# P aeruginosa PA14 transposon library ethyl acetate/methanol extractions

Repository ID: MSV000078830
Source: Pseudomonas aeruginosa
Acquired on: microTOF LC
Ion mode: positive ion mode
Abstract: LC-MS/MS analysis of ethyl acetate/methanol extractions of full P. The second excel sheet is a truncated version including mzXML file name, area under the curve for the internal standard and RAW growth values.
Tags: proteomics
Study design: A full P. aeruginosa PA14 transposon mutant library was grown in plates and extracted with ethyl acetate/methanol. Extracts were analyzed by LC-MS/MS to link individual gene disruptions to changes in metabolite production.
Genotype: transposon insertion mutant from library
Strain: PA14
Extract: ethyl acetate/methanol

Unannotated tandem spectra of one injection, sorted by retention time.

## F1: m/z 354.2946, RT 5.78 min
	(159.0681,35)
	(172.0773,100)
	(173.0931,15)
	(175.0103,14)
	(184.0797,15)
	(185.0755,19)
	(189.0156,21)
	(198.0864,20)
	(212.1144,18)
	(214.1243,17)
	(224.1249,17)
	(235.1741,18)
	(246.1091,15)
	(256.1691,14)
	(271.2170,16)
	(284.2068,16)
	(313.0909,15)
	(352.2569,36)

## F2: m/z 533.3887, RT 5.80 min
	(82.0747,5)
	(83.0883,6)
	(93.0734,7)
	(97.1013,9)
	(107.0858,8)
	(111.1168,6)
	(125.0977,10)
	(135.1187,25)
	(143.1077,6)
	(153.1290,100)
	(154.1344,8)
	(163.1492,66)
	(164.1538,7)
	(171.1390,28)
	(181.1606,83)
	(182.1642,10)
	(199.1702,42)
	(200.1731,6)

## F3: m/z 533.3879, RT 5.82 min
	(83.0899,8)
	(95.0871,9)
	(97.0672,11)
	(107.0889,8)
	(109.1031,10)
	(111.0911,11)
	(115.0804,6)
	(121.1054,10)
	(135.1188,36)
	(136.1225,7)
	(153.1286,100)
	(154.1340,19)
	(163.1492,92)
	(164.1522,14)
	(171.1393,44)
	(181.1606,89)
	(182.1649,12)
	(199.1715,53)

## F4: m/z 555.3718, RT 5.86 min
	(81.0731,8)
	(165.1608,15)
	(197.1503,7)
	(211.1288,29)
	(214.0868,11)
	(239.1612,22)
	(267.1697,9)
	(284.2710,11)
	(320.9095,14)
	(357.1912,100)
	(358.1809,10)
	(385.2293,37)
	(409.2920,56)
	(410.3016,22)
	(425.2237,9)
	(426.2101,9)

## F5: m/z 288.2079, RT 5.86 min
	(133.0561,6)
	(146.0599,8)
	(147.0709,6)
	(157.1031,6)
	(160.0406,6)
	(175.0614,61)
	(184.0795,6)
	(186.0579,59)
	(187.0641,14)
	(188.0688,42)
	(198.0862,6)
	(200.0691,7)
	(201.0757,11)
	(202.0847,7)
	(223.1525,6)
	(228.1407,6)
	(246.1889,8)
	(286.1804,100)

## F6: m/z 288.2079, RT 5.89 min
	(146.0629,13)
	(147.0670,12)
	(159.0746,7)
	(161.1393,8)
	(172.9673,8)
	(173.0344,7)
	(174.0702,8)
	(175.0650,59)
	(176.0659,11)
	(183.0693,9)
	(186.0557,57)
	(187.0491,6)
	(188.0721,21)
	(189.0825,15)
	(190.0816,14)
	(200.0739,21)
	(242.2004,7)
	(286.1833,100)

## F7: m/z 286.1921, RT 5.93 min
	(133.0564,11)
	(146.0641,32)
	(159.0750,9)
	(161.0554,12)
	(174.0574,20)
	(175.0641,42)
	(176.0662,7)
	(186.0584,100)
	(187.0669,10)
	(189.0861,8)
	(202.1090,12)
	(228.1414,9)
	(284.3181,13)

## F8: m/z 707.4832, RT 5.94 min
	(71.0890,10)
	(140.8881,12)
	(147.0673,11)
	(153.1294,14)
	(163.1485,36)
	(164.1553,15)
	(171.1418,14)
	(172.1387,14)
	(181.1602,100)
	(191.1759,17)
	(199.1707,97)
	(209.1975,22)
	(227.1989,19)
	(239.0970,14)
	(275.1130,15)
	(293.1208,20)
	(377.2619,12)
	(399.9172,12)

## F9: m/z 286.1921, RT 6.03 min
	(132.0430,21)
	(146.0633,21)
	(150.9330,28)
	(174.0620,13)
	(175.0620,86)
	(176.0681,18)
	(186.0558,100)
	(187.0843,19)
	(188.0708,87)
	(195.0918,18)
	(198.0856,25)
	(202.0977,16)
	(209.1073,21)
	(214.0954,14)
	(222.1151,18)
	(244.1721,16)
	(260.0799,14)

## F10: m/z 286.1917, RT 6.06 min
	(119.0780,13)
	(146.0646,21)
	(147.0668,39)
	(155.0884,15)
	(172.0797,22)
	(173.0845,15)
	(174.0477,11)
	(175.0633,58)
	(176.0742,18)
	(185.1273,10)
	(186.0571,100)
	(187.0527,14)
	(188.0681,24)
	(189.0746,17)
	(200.0818,19)
	(202.0879,10)
	(213.1738,11)
	(243.1778,15)

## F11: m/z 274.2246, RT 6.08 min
	(147.0668,20)
	(159.0665,21)
	(169.9792,18)
	(172.0714,25)
	(175.0607,15)
	(190.0860,26)
	(205.0995,15)
	(231.8526,25)
	(245.1798,39)
	(258.1851,83)
	(259.1893,100)
	(260.2006,37)
	(272.1995,69)

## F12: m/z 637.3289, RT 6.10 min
	(147.1239,15)
	(148.1128,9)
	(227.0455,6)
	(239.0463,7)
	(280.1498,7)
	(283.2307,6)
	(296.1506,5)
	(313.1257,7)
	(335.9963,7)
	(337.0293,20)
	(338.0089,7)
	(393.0862,32)
	(414.0359,7)
	(525.1763,22)
	(526.1807,7)
	(581.2429,100)
	(582.2428,25)
	(591.3743,6)

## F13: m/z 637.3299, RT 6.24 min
	(83.0533,3)
	(147.1195,9)
	(148.1199,3)
	(163.0155,4)
	(239.0439,6)
	(243.0784,8)
	(260.9986,4)
	(337.0234,52)
	(338.0273,14)
	(393.0862,50)
	(394.0828,7)
	(413.0505,4)
	(469.1143,5)
	(525.1822,25)
	(526.1887,11)
	(581.2433,100)
	(582.2432,21)
	(583.2479,6)

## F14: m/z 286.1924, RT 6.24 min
	(146.0560,15)
	(152.1103,11)
	(170.0622,16)
	(172.0753,14)
	(174.0585,14)
	(175.0622,91)
	(176.0572,19)
	(177.0650,17)
	(183.0862,17)
	(184.0794,17)
	(186.0567,100)
	(187.0600,17)
	(188.0719,44)
	(196.0818,19)
	(202.0801,14)
	(203.0871,11)
	(226.2192,9)
	(258.1927,11)

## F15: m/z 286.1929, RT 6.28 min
	(83.0591,14)
	(144.0831,14)
	(147.0668,40)
	(158.0632,24)
	(160.0809,19)
	(175.0667,43)
	(176.0742,15)
	(186.0550,60)
	(187.0540,23)
	(188.0713,100)
	(190.1211,14)
	(200.0737,15)
	(202.0886,15)
	(214.0868,16)
	(232.1535,18)
	(244.1728,14)
	(272.2132,15)
	(284.2065,15)

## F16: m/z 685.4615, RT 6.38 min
	(169.0500,100)
	(181.1084,93)
	(211.1502,89)
	(389.2185,96)
	(434.1294,71)
	(529.3242,68)
	(549.4706,75)
	(560.4316,71)
	(569.5065,75)
	(667.4215,93)

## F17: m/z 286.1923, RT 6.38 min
	(91.0555,12)
	(130.0663,12)
	(132.0876,9)
	(146.0677,10)
	(159.0748,20)
	(170.0958,8)
	(174.0615,9)
	(175.0664,69)
	(184.0885,7)
	(186.0534,100)
	(187.0579,11)
	(188.0752,23)
	(189.0771,7)
	(189.1647,8)
	(202.0896,12)
	(272.2049,8)
	(284.2054,8)
	(284.3037,9)

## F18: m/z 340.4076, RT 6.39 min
	(85.0988,63)
	(128.1471,100)
	(159.0667,71)
	(209.0162,86)
	(240.1463,60)
	(247.0301,60)
	(261.1925,63)
	(267.1389,63)
	(332.2439,80)

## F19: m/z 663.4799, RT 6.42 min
	(302.2132,7)
	(305.0677,6)
	(327.0699,8)
	(333.9835,7)
	(383.1459,13)
	(439.2091,41)
	(440.2057,11)
	(468.1996,8)
	(495.2643,100)
	(496.2717,25)
	(497.2762,11)
	(502.2849,6)
	(524.7729,10)
	(551.3322,27)
	(552.3354,27)
	(607.3906,20)
	(608.3777,9)
	(645.5705,7)

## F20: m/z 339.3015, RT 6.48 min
	(97.0998,56)
	(174.1332,79)
	(185.0915,100)
	(226.0837,76)
	(257.2703,56)
	(298.2243,65)

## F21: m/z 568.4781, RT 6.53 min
	(123.1402,8)
	(124.1167,13)
	(211.0980,8)
	(234.7532,14)
	(285.2921,14)
	(295.0746,7)
	(311.2916,46)
	(312.2889,5)
	(317.2085,8)
	(329.3282,5)
	(368.3492,100)
	(369.2148,4)
	(369.3551,34)
	(420.3603,9)
	(527.2563,6)

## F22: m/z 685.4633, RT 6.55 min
	(219.1817,78)
	(260.1641,100)
	(381.3002,75)
	(437.8970,75)
	(440.2011,87)
	(441.1977,78)
	(481.7028,78)
	(495.2545,87)
	(551.3218,100)
	(553.3336,84)
	(582.3721,59)
	(607.3843,66)
	(615.9598,69)
	(682.2588,66)

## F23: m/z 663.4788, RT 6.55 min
	(147.1138,6)
	(252.0489,5)
	(363.1507,8)
	(383.1391,14)
	(384.1432,9)
	(406.3935,6)
	(421.1215,7)
	(427.1335,10)
	(437.5370,6)
	(439.2044,55)
	(440.2101,15)
	(495.2670,100)
	(496.2652,30)
	(551.3256,62)
	(552.3337,33)
	(607.3927,20)
	(608.4058,7)
	(620.4606,6)

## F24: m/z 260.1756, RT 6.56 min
	(130.0666,17)
	(146.0614,13)
	(175.0645,100)
	(176.0834,28)
	(187.0584,24)

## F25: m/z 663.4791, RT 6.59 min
	(223.1244,6)
	(251.0537,6)
	(307.1170,6)
	(333.0114,7)
	(383.1360,35)
	(384.1426,7)
	(439.2028,61)
	(440.2075,11)
	(487.3140,5)
	(495.2650,100)
	(496.2705,19)
	(497.2780,7)
	(517.7450,7)
	(551.3303,76)
	(552.3328,17)
	(607.3900,35)
	(608.3929,6)
	(609.3799,11)

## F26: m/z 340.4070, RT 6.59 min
	(256.2614,100)

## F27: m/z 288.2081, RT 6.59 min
	(159.0669,7)
	(172.0925,9)
	(175.0661,45)
	(176.0696,13)
	(186.0567,100)
	(187.0755,9)
	(188.0678,20)
	(189.0772,12)
	(254.2146,10)
	(272.2051,8)
	(285.2828,10)
	(286.1815,77)

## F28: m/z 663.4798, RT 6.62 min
	(307.1165,5)
	(333.8838,5)
	(363.1741,13)
	(383.1417,43)
	(384.1559,6)
	(419.2386,6)
	(439.2026,50)
	(440.2106,20)
	(441.1828,5)
	(495.2639,100)
	(496.2712,21)
	(551.3297,57)
	(552.3364,23)
	(607.3982,27)
	(608.3989,10)
	(609.4128,5)
	(661.4568,5)
	(663.4703,12)

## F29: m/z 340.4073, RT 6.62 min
	(125.1346,53)
	(166.1700,36)
	(186.0566,36)
	(322.3500,100)

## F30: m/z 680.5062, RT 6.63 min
	(147.1211,9)
	(161.1311,6)
	(239.0903,7)
	(347.3049,5)
	(363.1803,10)
	(383.1372,17)
	(439.2113,43)
	(440.1993,6)
	(495.2643,100)
	(496.2625,30)
	(551.3265,66)
	(552.3276,16)
	(553.3372,6)
	(581.2478,6)
	(604.6833,7)
	(607.3945,32)
	(608.3980,14)
	(663.4203,11)

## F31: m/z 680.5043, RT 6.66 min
	(91.9822,14)
	(300.7968,14)
	(311.3566,12)
	(317.1530,12)
	(383.1448,38)
	(384.1422,16)
	(439.2007,59)
	(440.2042,23)
	(495.2638,77)
	(496.2701,36)
	(551.3276,100)
	(552.3219,25)
	(553.3396,21)
	(607.3921,87)
	(608.4110,18)
	(609.4105,16)
	(663.4526,29)
	(664.4608,17)

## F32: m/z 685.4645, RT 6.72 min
	(212.1618,32)
	(289.2050,33)
	(384.1045,22)
	(439.2057,31)
	(440.1945,40)
	(496.2755,79)
	(497.2872,100)
	(552.3277,55)
	(553.2294,29)
	(553.3525,31)
	(555.3302,38)
	(608.3846,48)
	(609.4017,39)
	(665.4989,32)
	(670.2429,24)
	(670.4244,36)
	(681.5378,25)
	(683.9122,33)

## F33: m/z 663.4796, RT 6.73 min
	(251.0444,3)
	(327.0847,14)
	(383.1458,27)
	(384.1461,6)
	(439.2029,53)
	(440.2126,9)
	(441.2139,3)
	(495.2695,100)
	(496.2693,28)
	(497.2834,8)
	(551.3290,63)
	(552.3290,25)
	(553.3343,3)
	(561.0375,4)
	(607.3933,19)
	(608.3998,13)
	(609.3991,5)

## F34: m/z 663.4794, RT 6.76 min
	(251.0549,3)
	(307.1156,4)
	(327.0796,12)
	(383.1432,36)
	(384.1415,15)
	(439.2036,84)
	(440.2047,14)
	(441.2194,4)
	(495.2706,100)
	(496.2738,29)
	(497.2733,4)
	(551.3312,83)
	(552.3403,25)
	(553.3400,7)
	(579.7920,4)
	(607.3994,35)
	(608.3943,13)
	(663.4708,3)

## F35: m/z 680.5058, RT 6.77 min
	(204.1070,8)
	(363.1741,11)
	(383.1403,25)
	(384.1440,8)
	(439.2068,100)
	(440.2111,25)
	(441.2330,10)
	(495.2667,98)
	(496.2723,43)
	(535.5920,8)
	(551.3249,93)
	(552.3281,17)
	(607.3900,80)
	(608.3983,23)
	(608.6586,10)
	(609.3918,12)
	(663.4539,31)
	(664.4626,11)

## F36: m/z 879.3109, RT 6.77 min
	(116.0548,5)
	(128.1477,7)
	(172.1163,12)
	(186.1011,7)
	(211.0956,5)
	(214.1347,4)
	(215.1567,5)
	(216.1125,11)
	(217.1056,38)
	(218.1077,16)
	(220.1362,5)
	(270.0231,6)
	(286.0359,13)
	(372.0971,8)
	(471.1093,100)
	(472.1164,14)
	(473.1009,49)
	(475.0401,6)

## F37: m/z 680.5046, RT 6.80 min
	(307.0977,5)
	(363.1744,5)
	(383.1458,29)
	(439.2101,42)
	(440.2125,17)
	(495.2646,100)
	(496.2697,33)
	(540.3950,5)
	(551.3296,56)
	(552.3338,39)
	(553.3403,7)
	(607.3971,76)
	(608.3976,21)
	(609.3887,8)
	(663.4493,25)
	(664.4709,8)
	(665.4504,9)
	(677.9691,6)

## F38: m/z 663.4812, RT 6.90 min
	(147.1180,4)
	(251.0477,3)
	(307.1109,5)
	(327.0796,9)
	(363.1725,3)
	(383.1387,44)
	(384.1453,6)
	(439.2048,51)
	(440.2078,17)
	(495.2664,100)
	(496.2700,25)
	(497.2715,5)
	(551.3289,75)
	(552.3309,30)
	(553.3358,4)
	(607.3917,24)
	(608.3901,15)

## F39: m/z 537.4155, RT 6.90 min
	(363.8302,100)
	(534.4487,33)

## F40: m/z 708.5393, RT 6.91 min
	(327.0708,7)
	(373.2273,7)
	(383.1388,14)
	(439.2104,36)
	(440.2023,8)
	(495.2660,100)
	(496.2693,28)
	(497.2731,10)
	(516.4110,6)
	(537.4350,6)
	(551.3306,69)
	(552.3314,22)
	(563.4947,8)
	(607.3903,62)
	(608.3896,20)
	(609.4107,14)
	(663.4484,23)
	(664.4440,12)

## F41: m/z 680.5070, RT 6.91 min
	(162.1361,5)
	(322.3503,4)
	(327.0823,4)
	(383.1450,12)
	(439.2058,67)
	(440.2052,16)
	(441.2233,4)
	(495.2679,100)
	(496.2678,23)
	(498.2364,4)
	(551.3307,45)
	(552.3273,19)
	(553.3435,6)
	(607.3881,42)
	(608.3840,19)
	(663.4609,10)
	(664.4449,6)
	(665.4468,4)

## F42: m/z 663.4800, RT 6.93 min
	(307.1124,6)
	(327.0810,8)
	(383.1405,32)
	(384.1474,8)
	(439.2033,74)
	(440.2080,12)
	(495.2651,100)
	(496.2673,26)
	(497.2743,5)
	(551.3280,68)
	(552.3331,23)
	(553.3371,7)
	(607.3908,35)
	(608.3944,9)

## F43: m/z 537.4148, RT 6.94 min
	(135.1227,80)
	(245.9491,100)
	(363.2102,40)
	(495.2999,70)

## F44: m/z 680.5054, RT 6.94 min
	(251.0533,6)
	(279.1043,6)
	(383.1363,20)
	(439.2040,66)
	(440.2012,17)
	(495.2659,100)
	(496.2631,39)
	(497.2667,9)
	(499.0617,7)
	(551.3275,85)
	(552.3340,24)
	(553.3372,8)
	(607.3923,84)
	(608.4017,21)
	(643.2997,11)
	(663.4589,20)
	(664.4623,29)
	(665.4678,7)

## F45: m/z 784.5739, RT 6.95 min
	(122.0988,100)
	(123.0995,20)
	(124.0968,12)
	(143.0217,5)
	(148.9824,7)
	(279.1149,7)
	(286.1981,8)
	(325.2059,7)
	(384.1420,5)
	(393.3157,6)
	(439.2170,5)
	(440.1927,7)
	(495.2357,13)
	(496.2889,10)
	(607.3904,13)
	(608.4037,9)
	(685.4734,5)

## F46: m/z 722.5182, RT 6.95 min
	(349.0721,6)
	(383.1485,6)
	(415.1153,5)
	(433.1203,5)
	(439.2025,19)
	(440.2080,9)
	(495.2697,25)
	(496.2770,6)
	(551.3296,18)
	(607.3889,15)
	(608.3934,6)
	(627.1910,5)
	(667.1946,9)
	(683.2376,92)
	(684.2406,23)
	(685.2405,9)
	(685.4397,100)
	(686.4457,7)

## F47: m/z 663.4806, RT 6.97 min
	(307.1122,4)
	(327.0789,13)
	(363.1776,3)
	(383.1438,44)
	(384.1475,8)
	(439.2043,63)
	(440.2059,20)
	(441.2055,4)
	(495.2699,100)
	(496.2710,33)
	(497.2752,4)
	(551.3303,67)
	(552.3361,15)
	(553.3387,4)
	(607.3942,23)
	(608.3965,9)

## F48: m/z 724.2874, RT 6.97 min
	(495.2656,7)
	(551.3328,5)
	(607.3956,6)
	(683.2366,12)
	(684.2381,4)
	(685.2313,7)
	(685.4397,100)
	(686.4404,28)

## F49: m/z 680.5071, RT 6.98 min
	(141.0698,6)
	(213.1651,6)
	(260.1741,7)
	(297.2812,6)
	(383.1409,16)
	(439.2057,46)
	(470.4929,7)
	(495.2685,100)
	(496.2630,23)
	(551.3301,67)
	(552.3309,31)
	(607.3907,70)
	(608.4060,29)
	(609.4112,8)
	(643.2864,36)
	(662.7377,7)
	(663.4500,31)
	(664.4516,7)

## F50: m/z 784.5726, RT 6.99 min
	(122.0990,100)
	(123.0965,16)
	(124.0916,13)
	(217.1010,6)
	(363.1746,5)
	(393.2885,24)
	(551.3402,10)
	(589.3603,5)

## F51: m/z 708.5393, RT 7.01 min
	(102.0935,5)
	(383.1375,9)
	(439.2016,68)
	(440.2147,13)
	(441.2107,25)
	(495.2618,100)
	(496.2674,25)
	(497.2628,7)
	(551.3344,45)
	(552.3342,34)
	(553.3401,7)
	(565.5140,7)
	(607.3964,55)
	(608.3962,10)
	(609.3921,15)
	(663.4504,19)
	(664.4771,15)
	(706.4767,8)

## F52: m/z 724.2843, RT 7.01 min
	(495.2644,6)
	(551.3245,7)
	(607.3922,5)
	(608.3972,4)
	(683.2327,19)
	(684.2333,6)
	(685.2311,8)
	(685.4372,100)
	(686.4379,29)

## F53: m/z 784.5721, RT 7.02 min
	(122.1000,100)
	(123.0932,12)
	(124.0885,19)
	(135.0045,5)
	(308.1041,4)
	(326.2766,7)
	(393.3040,10)
	(437.3499,4)
	(439.1943,8)
	(440.1804,5)
	(495.2907,5)
	(551.3258,11)
	(607.3969,4)
	(643.2745,5)
	(663.4601,4)
	(664.4529,5)
	(683.2075,4)
	(685.4251,5)

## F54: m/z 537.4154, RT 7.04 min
	(254.2348,100)
	(265.0595,68)
	(369.2099,61)
	(370.2252,64)
	(444.7519,55)
	(535.5231,77)

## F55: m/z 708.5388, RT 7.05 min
	(191.0279,5)
	(265.2567,5)
	(307.1088,5)
	(310.3117,5)
	(369.1506,5)
	(376.8196,5)
	(383.1489,12)
	(439.2054,35)
	(440.1979,7)
	(495.2682,100)
	(496.2634,31)
	(551.3350,58)
	(552.3368,12)
	(607.3895,56)
	(608.4009,20)
	(610.4029,6)
	(663.4604,36)
	(664.4674,13)

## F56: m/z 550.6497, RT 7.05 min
	(134.0803,58)
	(218.0692,40)
	(298.3518,100)
	(373.2523,52)
	(504.4449,44)
	(511.3088,56)
	(547.3961,44)
	(548.6196,44)

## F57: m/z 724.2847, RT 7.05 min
	(383.1445,3)
	(439.1975,6)
	(495.2735,4)
	(496.2712,4)
	(551.3285,11)
	(552.3322,5)
	(607.3889,6)
	(608.3997,3)
	(685.4379,100)
	(686.4419,31)

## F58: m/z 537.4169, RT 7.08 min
	(197.0739,76)
	(239.2085,64)
	(284.3463,64)
	(369.2065,100)
	(426.1576,61)
	(535.4178,61)

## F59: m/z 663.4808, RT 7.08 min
	(307.1067,9)
	(327.0799,14)
	(383.1407,27)
	(384.1368,7)
	(439.2014,56)
	(440.2061,11)
	(495.2650,100)
	(496.2679,18)
	(497.2631,4)
	(551.3270,55)
	(552.3375,19)
	(553.3362,3)
	(607.3950,27)
	(608.3964,8)

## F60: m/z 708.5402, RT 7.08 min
	(91.0614,11)
	(324.9184,10)
	(371.3207,7)
	(376.3241,14)
	(376.8129,11)
	(383.1382,21)
	(439.2051,63)
	(440.1944,14)
	(495.2605,100)
	(496.2702,52)
	(551.3228,88)
	(552.3367,22)
	(553.3263,11)
	(607.3869,80)
	(608.3983,44)
	(609.4040,18)
	(663.4490,74)
	(664.4528,17)

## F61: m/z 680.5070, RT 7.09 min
	(323.3487,10)
	(338.3472,11)
	(339.3461,15)
	(340.3436,9)
	(383.1394,31)
	(389.7085,9)
	(439.2052,65)
	(440.0887,10)
	(495.2625,100)
	(496.2684,35)
	(497.2831,10)
	(551.3307,87)
	(552.3301,53)
	(607.3864,79)
	(608.3956,26)
	(663.4541,39)
	(664.4516,15)
	(677.4578,9)

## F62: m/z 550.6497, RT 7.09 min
	(209.0804,79)
	(298.3401,100)
	(299.3611,49)
	(507.2825,40)
	(509.3346,53)
	(510.4169,66)
	(511.3053,51)
	(521.2596,85)
	(532.9665,57)
	(534.4684,45)

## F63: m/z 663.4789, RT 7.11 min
	(307.1079,5)
	(309.1106,4)
	(327.0848,8)
	(332.1618,4)
	(335.2823,3)
	(383.1377,31)
	(384.1462,10)
	(439.2018,52)
	(440.2055,15)
	(495.2679,100)
	(496.2711,26)
	(497.2597,6)
	(551.3313,67)
	(552.3376,15)
	(553.3378,11)
	(607.3988,29)
	(608.3912,10)
	(663.4835,8)

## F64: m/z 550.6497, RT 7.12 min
	(214.1519,43)
	(296.3247,61)
	(298.3486,100)
	(329.2524,39)
	(477.3178,46)
	(509.3141,84)

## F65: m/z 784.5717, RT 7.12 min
	(116.0579,11)
	(122.0976,100)
	(123.0996,18)
	(124.0861,17)
	(184.0793,7)
	(202.0710,7)
	(272.2147,7)
	(274.1848,7)
	(439.2105,5)
	(496.2739,8)
	(607.4285,11)
	(663.4409,6)

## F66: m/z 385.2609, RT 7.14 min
	(102.0145,28)
	(118.9746,9)
	(160.9957,51)
	(162.0020,3)
	(162.9938,7)
	(273.1215,100)
	(274.1233,16)
	(275.1196,9)

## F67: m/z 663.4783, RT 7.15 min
	(251.0543,16)
	(258.1519,7)
	(307.1082,7)
	(308.1143,7)
	(311.3000,7)
	(327.0749,14)
	(383.1455,40)
	(439.1999,38)
	(440.2072,14)
	(441.2190,7)
	(472.4846,10)
	(495.2664,100)
	(496.2775,30)
	(551.3262,99)
	(552.3365,25)
	(607.3955,24)
	(608.3865,7)
	(663.4709,7)

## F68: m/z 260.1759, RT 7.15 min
	(130.0661,30)
	(147.0669,81)
	(158.0633,34)
	(160.0810,42)
	(174.0503,48)
	(175.0699,100)
	(176.0742,52)
	(186.0686,41)
	(188.0703,34)
	(189.0856,33)
	(201.0848,36)
	(211.1036,39)
	(258.1581,38)

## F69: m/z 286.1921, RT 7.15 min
	(147.0746,22)
	(157.0552,12)
	(159.0746,16)
	(162.0629,13)
	(174.0587,14)
	(175.0599,100)
	(176.0573,20)
	(186.0535,74)
	(187.0577,14)
	(188.0649,19)
	(189.0856,13)
	(200.0807,17)
	(202.0802,14)
	(284.1959,39)
	(284.3009,35)

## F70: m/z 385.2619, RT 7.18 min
	(102.0125,23)
	(118.9800,4)
	(155.1590,4)
	(160.9958,73)
	(161.9988,8)
	(162.9883,8)
	(231.1002,3)
	(273.1203,100)
	(274.1175,10)
	(275.1221,9)

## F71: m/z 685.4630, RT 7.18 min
	(172.1039,39)
	(283.2710,67)
	(288.1948,65)
	(311.2871,39)
	(356.2689,47)
	(440.2059,45)
	(496.2718,51)
	(497.2378,57)
	(553.3372,49)
	(609.3864,49)
	(640.7013,100)
	(648.4363,53)
	(682.5855,49)

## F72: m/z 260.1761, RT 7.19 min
	(118.0710,17)
	(146.0605,47)
	(147.0763,13)
	(160.0721,17)
	(175.0625,100)
	(176.0648,50)
	(184.0786,18)
	(186.0666,28)
	(188.0719,78)
	(200.0997,29)
	(213.1448,19)
	(258.1715,20)

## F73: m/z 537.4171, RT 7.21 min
	(220.2284,46)
	(223.1323,61)
	(279.1879,44)
	(318.2871,37)
	(325.2040,37)
	(436.4005,70)
	(514.0640,42)
	(533.0668,39)
	(534.3625,58)
	(534.8380,40)
	(535.3759,100)

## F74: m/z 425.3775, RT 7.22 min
	(202.1336,10)
	(203.1407,11)
	(261.2629,10)
	(407.3043,11)
	(423.3282,100)
